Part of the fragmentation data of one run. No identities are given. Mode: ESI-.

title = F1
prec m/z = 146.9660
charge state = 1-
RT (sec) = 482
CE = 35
mz	RA
61.9881	100
57.9754	5
//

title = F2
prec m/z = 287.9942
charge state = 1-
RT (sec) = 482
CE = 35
mz	RA
59.0136	100
//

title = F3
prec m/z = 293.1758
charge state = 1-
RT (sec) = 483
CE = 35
mz	RA
221.1544	100
193.1594	54
220.1465	54
236.1051	50
136.0890	41
192.1152	25
71.0136	15
293.1759	11
61.9881	11
177.0918	8
249.1857	8
205.1229	6
99.0085	6
96.9599	6
100.9332	5
//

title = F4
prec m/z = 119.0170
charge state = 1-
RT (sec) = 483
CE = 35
mz	RA
59.0136	100
//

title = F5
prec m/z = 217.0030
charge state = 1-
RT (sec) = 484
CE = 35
mz	RA
59.0136	100
174.9921	6
//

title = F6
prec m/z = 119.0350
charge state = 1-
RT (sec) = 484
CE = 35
mz	RA
59.0136	100
//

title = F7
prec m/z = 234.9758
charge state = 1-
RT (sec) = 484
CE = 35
mz	RA
59.0136	100
79.9571	52
190.0415	11
177.0917	5
131.9722	5
//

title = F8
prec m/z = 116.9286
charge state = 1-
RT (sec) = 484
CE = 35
mz	RA
99.9255	100
116.9282	54
59.0136	9
//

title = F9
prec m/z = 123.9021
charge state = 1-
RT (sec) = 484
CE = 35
mz	RA
123.9017	100
61.9881	48
79.9571	32
41.9982	25
59.0135	12
80.9565	10
45.9719	7
51.9895	7
68.9168	6
61.9864	6
//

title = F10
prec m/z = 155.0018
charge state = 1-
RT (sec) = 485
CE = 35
mz	RA
59.0136	100
//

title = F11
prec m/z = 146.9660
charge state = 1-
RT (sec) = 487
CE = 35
mz	RA
61.9881	100
//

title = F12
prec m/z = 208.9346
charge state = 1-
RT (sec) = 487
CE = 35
mz	RA
68.9955	100
59.0135	61
112.9853	29
41.9982	24
61.9881	18
118.0036	12
115.9317	12
63.0628	12
//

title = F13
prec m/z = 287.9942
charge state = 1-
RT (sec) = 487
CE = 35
mz	RA
59.0136	100
//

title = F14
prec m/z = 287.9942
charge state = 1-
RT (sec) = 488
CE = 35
mz	RA
59.0136	100
60.0169	12
//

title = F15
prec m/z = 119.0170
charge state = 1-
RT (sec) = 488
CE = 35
mz	RA
59.0135	100
//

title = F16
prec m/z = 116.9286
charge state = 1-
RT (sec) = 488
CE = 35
mz	RA
99.9255	100
116.9282	52
59.0135	6
//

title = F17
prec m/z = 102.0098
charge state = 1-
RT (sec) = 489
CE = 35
mz	RA
41.9982	100
59.0136	6
//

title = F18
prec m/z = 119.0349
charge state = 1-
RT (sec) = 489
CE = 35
mz	RA
59.0136	100
//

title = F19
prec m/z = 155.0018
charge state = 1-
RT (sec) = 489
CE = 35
mz	RA
59.0136	100
//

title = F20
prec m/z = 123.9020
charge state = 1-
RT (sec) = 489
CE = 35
mz	RA
123.9018	100
61.9881	52
79.9571	37
41.9982	32
80.9567	10
107.9637	6
88.9492	6
89.9029	6
//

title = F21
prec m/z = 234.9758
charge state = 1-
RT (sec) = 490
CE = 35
mz	RA
59.0136	100
79.9571	64
190.0413	11
61.9880	10
177.0918	5
87.9827	4
93.9731	4
//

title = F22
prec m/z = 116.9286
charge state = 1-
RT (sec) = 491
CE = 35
mz	RA
100.9256	100
59.0135	47
75.0376	4
90.0555	4
//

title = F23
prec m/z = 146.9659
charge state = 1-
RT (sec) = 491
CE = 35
mz	RA
61.9881	100
//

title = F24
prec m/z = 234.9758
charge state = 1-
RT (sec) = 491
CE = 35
mz	RA
61.9881	100
59.0136	5
//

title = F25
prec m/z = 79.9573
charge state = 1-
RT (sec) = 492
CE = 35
mz	RA
79.9571	100
46.0760	23
44.5145	21
51.5177	21
42.1593	20
67.8828	20
65.4887	20
63.1149	20
49.4652	19
46.0509	19
62.8060	19
41.7527	19
68.1680	19
45.6791	17
//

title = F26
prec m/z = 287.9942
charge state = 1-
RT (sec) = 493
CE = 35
mz	RA
59.0136	100
//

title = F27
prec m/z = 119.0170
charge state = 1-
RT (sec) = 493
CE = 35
mz	RA
59.0136	100
//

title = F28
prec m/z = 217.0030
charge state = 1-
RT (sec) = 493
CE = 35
mz	RA
59.0136	100
174.9921	6
61.9881	5
//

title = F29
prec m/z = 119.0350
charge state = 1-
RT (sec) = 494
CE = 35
mz	RA
59.0136	100
//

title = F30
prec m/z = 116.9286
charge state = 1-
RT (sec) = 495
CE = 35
mz	RA
99.9255	100
116.9282	51
59.0136	6
//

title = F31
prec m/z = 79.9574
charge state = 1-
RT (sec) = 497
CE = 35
mz	RA
79.9571	100
47.2815	20
73.5734	20
59.9338	19
77.3313	18
46.9839	18
62.1930	18
74.8062	17
75.3612	17
76.2326	17
51.2887	16
40.0356	16
45.1217	16
41.4696	16
40.7929	15
//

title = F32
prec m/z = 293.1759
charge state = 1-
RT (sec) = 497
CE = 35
mz	RA
221.1544	100
220.1466	53
193.1593	51
236.1050	49
136.0891	48
192.1153	22
71.0136	18
61.9881	15
249.1857	10
177.0918	10
293.1768	9
96.9599	8
232.9250	7
59.0136	7
122.9754	6
116.9283	6
205.1228	5
214.9132	4
//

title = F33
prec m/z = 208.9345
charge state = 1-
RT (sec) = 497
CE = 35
mz	RA
68.9955	100
59.0136	55
112.9853	32
149.6224	22
149.6101	15
149.5998	14
200.3409	13
149.6314	13
121.4626	13
42.0982	13
47.8265	13
74.4240	13
127.5713	12
136.2630	12
189.7556	12
52.6717	12
157.4959	11
47.5808	11
79.1655	11
//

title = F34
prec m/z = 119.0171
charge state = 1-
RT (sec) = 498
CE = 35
mz	RA
59.0136	100
//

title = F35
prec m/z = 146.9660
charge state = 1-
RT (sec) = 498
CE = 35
mz	RA
61.9881	100
57.9754	5
//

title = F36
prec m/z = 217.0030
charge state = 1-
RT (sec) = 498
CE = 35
mz	RA
59.0136	100
174.9921	7
//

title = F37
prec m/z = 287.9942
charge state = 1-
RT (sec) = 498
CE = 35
mz	RA
59.0136	100
60.0169	13
//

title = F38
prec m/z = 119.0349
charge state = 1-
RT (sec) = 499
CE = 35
mz	RA
59.0136	100
//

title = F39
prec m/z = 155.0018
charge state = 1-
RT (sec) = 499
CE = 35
mz	RA
59.0136	100
//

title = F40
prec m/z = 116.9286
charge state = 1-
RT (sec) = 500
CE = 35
mz	RA
99.9255	100
116.9282	52
59.0136	7
//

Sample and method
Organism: Homo sapiens
MS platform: Thermo Orbitrap Fusion Lumos Tribrid
Preparation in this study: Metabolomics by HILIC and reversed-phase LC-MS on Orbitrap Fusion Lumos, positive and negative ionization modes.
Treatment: untreated control
Health: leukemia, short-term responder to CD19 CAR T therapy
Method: HILIC negative mode
Material: CAR-T cells
Run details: outcome: Short term responders
Title: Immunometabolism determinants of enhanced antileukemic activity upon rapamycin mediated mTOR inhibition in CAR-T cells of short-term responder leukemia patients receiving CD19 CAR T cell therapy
